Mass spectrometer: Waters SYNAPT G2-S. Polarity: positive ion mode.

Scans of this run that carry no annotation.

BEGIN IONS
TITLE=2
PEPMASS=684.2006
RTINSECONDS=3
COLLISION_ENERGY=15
341.018 100
429.088 53
221.085 48
355.071 41
207.031 38
266.999 34
342.016 25
281.051 25
431.089 19
430.085 18
147.066 16
356.070 15
400.984 14
342.022 11
343.014 11
684.193 9
343.022 9
225.044 9
324.986 9
501.570 9
282.051 9
357.065 8
222.085 7
283.048 6
208.034 5
485.029 5
684.207 4
401.986 4
268.999 4
359.030 4
489.056 4
222.091 4
148.068 4
265.013 4
268.005 3
287.007 3
END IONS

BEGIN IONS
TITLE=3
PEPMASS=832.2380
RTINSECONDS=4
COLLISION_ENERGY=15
355.069 100
281.050 67
221.084 59
341.017 35
356.069 32
147.067 25
266.998 22
832.242 15
207.032 15
222.088 15
282.051 12
429.087 11
326.968 10
832.226 10
283.052 10
415.031 9
357.068 9
342.024 9
358.071 7
415.040 7
504.107 6
400.987 6
268.003 5
503.110 5
416.036 4
357.060 4
342.012 4
327.966 4
431.084 4
328.966 4
223.081 4
430.086 3
END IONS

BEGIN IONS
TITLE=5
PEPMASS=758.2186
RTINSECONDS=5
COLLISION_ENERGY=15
281.051 100
341.017 65
282.051 32
221.084 29
355.070 21
147.066 19
429.086 17
326.964 17
758.217 16
415.034 15
207.032 14
267.002 13
283.046 13
503.108 12
343.015 10
357.066 8
342.013 8
431.086 7
327.968 6
149.045 6
342.023 6
222.088 6
356.071 6
265.020 5
417.034 5
416.040 5
430.091 5
400.984 5
505.100 4
268.003 4
430.082 4
148.067 4
504.104 4
225.043 4
END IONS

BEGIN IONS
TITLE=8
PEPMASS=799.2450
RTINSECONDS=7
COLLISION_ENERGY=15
197.781 100
554.576 68
232.887 61
419.999 61
255.132 54
721.192 54
602.128 52
471.673 49
647.286 49
271.904 48
197.770 48
693.954 48
410.429 45
388.891 44
289.945 43
774.651 42
662.490 41
775.287 41
250.994 40
374.285 40
465.655 39
328.821 38
715.147 38
377.835 35
490.445 35
546.251 35
573.026 35
765.718 35
424.997 34
237.900 34
396.767 34
786.962 34
587.451 33
702.413 33
741.802 33
206.110 32
END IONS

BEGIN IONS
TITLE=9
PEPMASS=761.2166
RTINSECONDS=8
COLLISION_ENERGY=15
281.051 100
283.049 90
282.051 85
343.014 48
341.018 42
221.085 32
222.087 29
207.030 27
147.065 25
418.033 21
417.034 21
328.964 20
430.084 18
342.020 17
284.053 17
431.081 16
403.987 14
209.030 13
432.082 13
207.035 13
326.965 13
343.007 13
208.034 12
504.106 12
431.094 12
429.082 11
327.967 11
149.046 11
357.061 10
355.075 10
149.064 10
326.975 10
731.463 10
416.042 10
251.993 10
430.097 10
END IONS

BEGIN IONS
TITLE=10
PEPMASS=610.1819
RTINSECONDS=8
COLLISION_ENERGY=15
355.070 100
266.998 69
221.083 48
281.051 42
356.068 28
400.983 26
147.066 25
267.995 20
356.075 12
513.811 10
285.009 9
250.967 9
222.086 9
357.071 8
326.966 8
223.083 8
221.090 7
266.021 7
282.056 7
283.050 7
357.063 6
401.988 6
270.042 5
327.967 5
248.988 5
401.980 5
112.897 4
419.999 4
282.050 4
415.034 4
265.018 4
148.069 4
113.061 4
400.993 4
263.809 4
149.045 3
END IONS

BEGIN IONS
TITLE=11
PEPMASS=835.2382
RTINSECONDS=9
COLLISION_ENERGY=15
281.051 100
221.084 68
355.069 66
341.016 61
357.071 52
356.068 52
266.998 45
283.050 42
282.051 36
358.069 36
207.032 36
223.080 35
267.999 32
429.090 30
357.060 29
268.994 26
147.064 25
355.059 20
222.085 19
835.236 16
400.980 15
343.016 15
417.029 14
627.143 14
327.968 13
345.019 12
432.395 12
401.978 12
342.012 12
296.104 11
713.124 11
579.531 11
209.030 11
505.101 10
563.504 10
265.017 10
END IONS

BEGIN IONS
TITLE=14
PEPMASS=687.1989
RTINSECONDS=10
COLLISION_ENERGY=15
343.018 100
207.033 89
431.087 50
147.066 40
343.012 37
341.022 35
209.028 34
355.070 33
430.084 32
357.067 28
429.085 27
223.083 27
402.987 26
266.997 26
400.987 26
283.050 25
341.013 24
432.087 22
268.995 21
342.019 21
433.090 21
227.039 20
223.078 19
128.143 18
146.191 17
440.285 17
240.104 17
165.997 17
476.989 16
210.032 16
224.084 16
149.065 16
269.994 15
357.972 15
342.011 15
325.988 15
END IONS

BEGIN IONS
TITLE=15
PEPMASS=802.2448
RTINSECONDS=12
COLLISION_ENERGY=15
774.657 100
281.046 94
784.598 87
758.407 74
185.074 65
112.896 55
297.298 55
115.144 55
464.670 52
693.627 47
777.687 47
534.526 45
756.593 45
176.873 42
251.257 42
346.810 40
355.803 40
282.052 39
530.783 39
744.495 39
140.107 37
145.058 35
302.892 35
362.706 35
383.336 35
572.494 35
194.998 31
322.763 31
114.893 30
183.150 29
381.308 29
283.044 27
431.920 27
121.105 24
127.025 24
420.763 24
END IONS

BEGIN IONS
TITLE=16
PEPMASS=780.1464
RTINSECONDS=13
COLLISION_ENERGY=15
780.151 100
780.137 36
524.478 16
536.483 13
509.455 13
510.463 9
355.071 9
592.232 8
523.465 8
744.588 8
467.335 7
650.576 7
496.447 7
424.707 7
550.479 6
726.611 6
771.430 6
539.103 6
332.753 5
410.360 5
476.382 5
182.120 5
283.265 5
583.663 5
703.245 5
576.539 5
613.151 5
336.693 4
341.320 4
723.456 4
523.446 4
652.316 4
683.518 4
136.118 4
178.870 4
351.062 4
END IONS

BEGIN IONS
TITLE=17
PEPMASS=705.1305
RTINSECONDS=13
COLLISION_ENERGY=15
705.137 100
386.106 45
136.087 30
120.010 26
450.426 24
299.083 23
654.646 23
542.205 22
340.795 21
439.349 20
661.430 18
703.350 18
307.256 16
376.249 16
326.704 15
544.688 15
648.442 14
404.261 14
410.105 14
604.382 14
312.954 12
669.578 12
281.044 12
357.071 12
357.063 11
342.990 11
534.665 11
424.927 10
452.378 10
559.026 10
END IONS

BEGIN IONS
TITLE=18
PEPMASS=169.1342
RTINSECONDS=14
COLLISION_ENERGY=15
128.061 100
132.056 63
155.074 57
169.135 57
100.053 46
END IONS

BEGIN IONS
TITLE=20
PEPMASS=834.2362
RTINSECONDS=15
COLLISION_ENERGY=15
355.070 100
281.051 70
356.070 59
283.048 53
221.083 47
282.051 44
357.062 37
147.067 33
222.085 29
328.964 28
207.030 27
326.966 27
357.072 23
834.228 23
267.001 21
223.083 18
341.020 17
343.013 15
341.012 14
834.246 14
342.019 12
292.322 12
580.127 12
150.139 11
267.999 11
358.070 10
430.087 10
417.031 10
504.112 10
415.035 9
429.088 9
312.779 9
343.021 8
207.035 8
738.892 7
400.983 7
END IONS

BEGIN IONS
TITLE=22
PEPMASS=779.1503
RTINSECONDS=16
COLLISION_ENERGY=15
779.142 100
277.134 31
452.485 16
580.423 16
420.062 15
438.883 15
390.254 14
588.418 14
510.937 14
194.081 13
641.328 13
284.045 13
227.205 13
543.782 12
560.571 12
520.441 12
342.221 12
582.561 11
466.866 11
260.846 11
571.587 11
638.411 11
623.991 10
682.852 10
658.934 10
341.021 9
388.751 9
521.435 9
578.396 9
634.967 9
700.375 9
663.820 8
710.505 8
522.741 8
536.574 8
735.074 8
END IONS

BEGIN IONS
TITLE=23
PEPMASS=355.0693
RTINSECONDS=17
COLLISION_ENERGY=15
234.250 100
266.996 81
324.984 73
250.970 26
262.108 24
310.029 23
178.963 21
251.973 21
327.002 19
341.021 19
315.928 16
355.074 16
326.975 15
228.165 14
251.199 14
271.219 14
294.943 12
161.106 10
112.898 10
273.909 10
252.961 9
268.001 9
256.952 8
296.920 8
325.984 8
222.940 8
296.289 8
300.155 8
131.147 7
171.089 7
121.102 7
183.103 7
328.002 7
339.183 7
284.167 7
234.170 6
END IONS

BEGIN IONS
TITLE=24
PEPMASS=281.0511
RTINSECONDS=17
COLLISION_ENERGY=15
108.094 100
178.964 83
202.050 69
268.003 67
235.180 49
222.933 46
176.878 42
109.079 40
281.049 38
265.015 37
166.133 31
179.004 31
250.972 29
115.003 27
162.934 27
267.012 27
183.103 24
222.943 24
194.981 23
221.058 23
248.988 22
252.981 21
235.187 20
126.093 20
136.116 19
158.978 19
149.050 18
180.134 18
180.005 18
253.096 18
174.119 17
206.994 17
204.139 17
122.059 16
161.044 16
237.195 16
END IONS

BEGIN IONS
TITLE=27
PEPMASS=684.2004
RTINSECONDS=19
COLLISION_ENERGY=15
341.017 100
429.089 62
221.084 42
355.070 35
342.017 35
207.032 33
281.052 23
431.088 21
430.085 19
147.065 18
324.985 17
684.203 14
343.011 14
266.994 12
400.982 12
267.001 11
283.052 8
149.046 7
684.190 7
267.999 7
282.051 6
357.072 6
223.084 6
356.073 6
222.085 5
344.012 5
674.825 4
343.021 4
208.035 4
325.987 4
295.099 4
432.089 4
415.039 4
489.053 4
268.976 3
209.013 3
END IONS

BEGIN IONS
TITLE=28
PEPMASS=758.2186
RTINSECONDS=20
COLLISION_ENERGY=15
281.050 100
341.017 50
221.085 36
147.066 29
282.051 26
207.033 24
326.968 23
415.033 21
429.088 19
503.106 17
342.019 16
355.068 16
283.049 14
266.997 13
356.071 11
505.100 10
758.210 10
149.046 10
430.086 8
324.984 7
267.998 7
222.082 6
265.023 5
431.085 5
327.961 5
295.100 5
343.011 5
417.038 5
357.068 5
326.959 5
223.082 4
225.040 4
327.971 3
504.099 3
343.023 3
END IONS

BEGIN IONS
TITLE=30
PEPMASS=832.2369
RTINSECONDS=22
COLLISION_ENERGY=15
355.069 100
281.051 83
221.085 43
356.069 42
266.996 28
207.032 19
147.066 15
341.020 14
342.019 13
282.051 13
415.035 13
832.233 13
341.014 12
357.061 12
400.980 11
326.968 9
149.046 9
283.048 9
267.004 9
429.086 8
222.083 7
416.034 6
299.057 5
401.988 5
268.978 5
225.042 5
503.103 4
265.020 3
268.001 3
342.012 3
430.087 3
327.970 3
209.029 3
END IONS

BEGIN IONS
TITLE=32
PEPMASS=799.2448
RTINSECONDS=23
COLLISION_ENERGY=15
278.085 100
637.834 30
402.129 27
184.941 27
339.952 27
149.084 25
608.579 25
432.481 25
382.439 24
564.565 24
628.711 24
348.424 23
603.045 21
740.132 21
312.713 20
392.212 20
669.024 20
179.865 20
472.844 20
735.318 20
184.042 19
551.457 19
556.973 19
615.468 19
677.588 19
214.130 18
236.138 18
350.308 18
413.285 18
746.526 18
503.511 18
541.932 18
624.103 18
627.759 18
677.080 18
685.089 18
END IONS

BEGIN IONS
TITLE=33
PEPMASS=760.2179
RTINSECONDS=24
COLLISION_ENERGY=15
281.051 100
282.052 60
283.048 60
221.083 39
341.016 36
147.066 32
343.013 31
342.019 31
207.033 24
326.968 22
357.068 21
355.069 21
430.090 18
416.042 18
222.086 17
760.215 16
266.999 16
505.108 15
417.031 13
503.102 11
149.044 11
356.066 10
327.966 9
760.228 8
223.082 8
328.965 7
342.008 7
401.980 7
507.100 6
356.072 6
504.102 5
148.065 5
415.030 5
431.080 5
429.075 5
299.057 5
END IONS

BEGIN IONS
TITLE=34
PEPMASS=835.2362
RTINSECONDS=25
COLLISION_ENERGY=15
281.052 100
355.070 58
357.067 52
221.083 34
266.999 34
326.964 26
356.064 26
147.066 23
207.033 21
283.053 18
358.067 17
282.056 17
223.081 16
835.240 16
282.049 15
221.090 15
415.028 15
268.994 14
417.039 13
209.034 13
343.026 12
208.036 12
284.053 11
342.011 11
401.982 11
537.489 10
356.071 10
132.103 9
665.281 9
300.064 9
341.012 9
224.082 8
283.044 7
209.028 7
505.113 7
415.039 7
END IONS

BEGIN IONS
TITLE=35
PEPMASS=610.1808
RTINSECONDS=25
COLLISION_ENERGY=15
355.069 100
281.051 64
266.999 58
221.085 57
356.069 34
147.066 25
222.082 17
326.966 13
357.063 13
250.969 12
400.985 11
267.999 11
204.012 10
282.050 9
299.062 9
268.004 9
223.088 8
268.973 7
268.994 7
269.000 7
207.032 7
610.177 6
415.043 5
283.055 5
266.016 5
357.071 5
416.033 5
357.079 5
282.055 5
403.975 5
579.117 4
583.297 4
311.296 4
285.011 4
285.004 4
512.410 4
END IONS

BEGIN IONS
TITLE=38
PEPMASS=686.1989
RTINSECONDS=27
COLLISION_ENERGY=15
341.016 100
342.015 64
343.013 58
207.031 49
221.087 42
355.067 42
429.086 38
430.089 34
431.085 30
686.202 27
281.049 26
208.032 26
222.082 26
341.027 25
267.997 24
342.025 22
266.997 21
268.995 21
269.004 21
344.017 20
357.069 19
222.089 18
401.985 18
343.022 17
147.068 16
283.048 16
267.004 15
356.076 12
356.068 12
459.119 12
223.084 12
326.983 12
226.043 11
355.075 10
221.081 10
357.079 10
END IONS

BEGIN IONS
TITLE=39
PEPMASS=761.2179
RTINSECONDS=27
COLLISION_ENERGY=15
281.051 100
283.048 73
282.051 66
343.016 64
147.067 47
341.020 46
342.016 37
221.082 34
761.225 31
207.029 31
357.068 30
266.998 24
326.966 24
415.041 23
506.099 23
504.101 21
345.008 20
505.099 19
431.091 19
505.111 18
283.055 18
528.736 17
342.023 15
359.031 15
356.078 14
285.047 14
761.208 14
327.964 14
327.972 13
344.010 13
223.078 13
268.994 13
267.010 13
149.046 12
301.276 12
432.094 12
END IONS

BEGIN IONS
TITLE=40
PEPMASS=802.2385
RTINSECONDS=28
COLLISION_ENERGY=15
195.066 100
119.088 64
592.933 60
593.670 53
161.132 48
380.008 47
631.066 44
703.271 44
673.380 43
778.437 40
359.251 39
505.375 39
642.878 36
416.028 34
636.781 34
392.903 30
147.905 29
716.419 29
160.037 28
302.755 27
610.928 27
208.027 26
520.406 26
700.454 26
297.880 24
660.744 24
531.417 23
744.105 23
372.652 22
509.427 22
699.723 22
526.727 21
555.715 21
581.527 21
775.650 21
798.647 21
END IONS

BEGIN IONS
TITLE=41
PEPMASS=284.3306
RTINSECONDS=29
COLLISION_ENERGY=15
137.853 100
284.331 80
240.232 18
178.962 18
170.100 13
242.929 12
242.949 11
141.074 11
228.855 11
136.076 10
266.996 10
123.039 9
250.971 8
107.087 8
268.977 8
250.964 7
239.148 7
270.240 7
266.250 6
198.130 6
265.203 6
265.087 6
131.087 5
241.120 5
224.922 5
229.117 5
261.743 5
203.022 4
248.988 4
267.999 4
223.941 4
END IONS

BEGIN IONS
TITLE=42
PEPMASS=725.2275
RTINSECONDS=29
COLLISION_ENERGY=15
437.760 100
214.253 86
700.613 72
208.030 70
180.872 66
207.036 64
222.081 64
268.273 64
544.832 56
160.898 54
279.153 54
623.221 54
691.249 54
396.450 52
487.370 52
553.277 52
685.430 52
371.727 48
635.815 48
461.279 46
395.313 44
572.325 44
354.112 42
429.088 38
246.028 36
344.081 36
160.905 34
363.895 34
384.656 30
590.496 30
617.076 30
686.429 28
END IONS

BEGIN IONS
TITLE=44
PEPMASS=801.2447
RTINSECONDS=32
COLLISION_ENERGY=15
458.997 100
513.094 82
562.484 82
288.800 66
420.685 65
565.671 64
469.117 60
207.073 57
421.377 57
518.489 57
352.923 56
384.974 56
530.700 56
218.188 55
292.128 55
444.720 55
320.140 54
738.466 54
287.755 53
667.791 51
562.007 50
727.394 50
422.962 49
756.881 49
600.192 48
361.797 47
697.354 47
710.796 47
719.141 47
223.149 46
350.088 46
573.016 46
727.613 46
571.885 45
716.929 45
312.922 44
END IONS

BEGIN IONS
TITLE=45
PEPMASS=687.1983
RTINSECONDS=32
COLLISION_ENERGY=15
431.085 100
341.014 83
343.012 79
292.070 65
342.015 60
207.032 56
221.082 48
281.051 42
341.022 41
209.029 40
343.022 40
344.015 37
430.090 34
687.191 30
357.073 30
358.067 29
149.063 28
222.086 23
268.999 22
355.072 21
326.981 18
367.312 18
401.991 17
223.086 17
110.081 16
282.054 16
270.990 16
432.081 14
355.062 14
687.204 14
238.865 14
433.082 14
147.069 13
266.999 12
283.047 12
477.004 12
END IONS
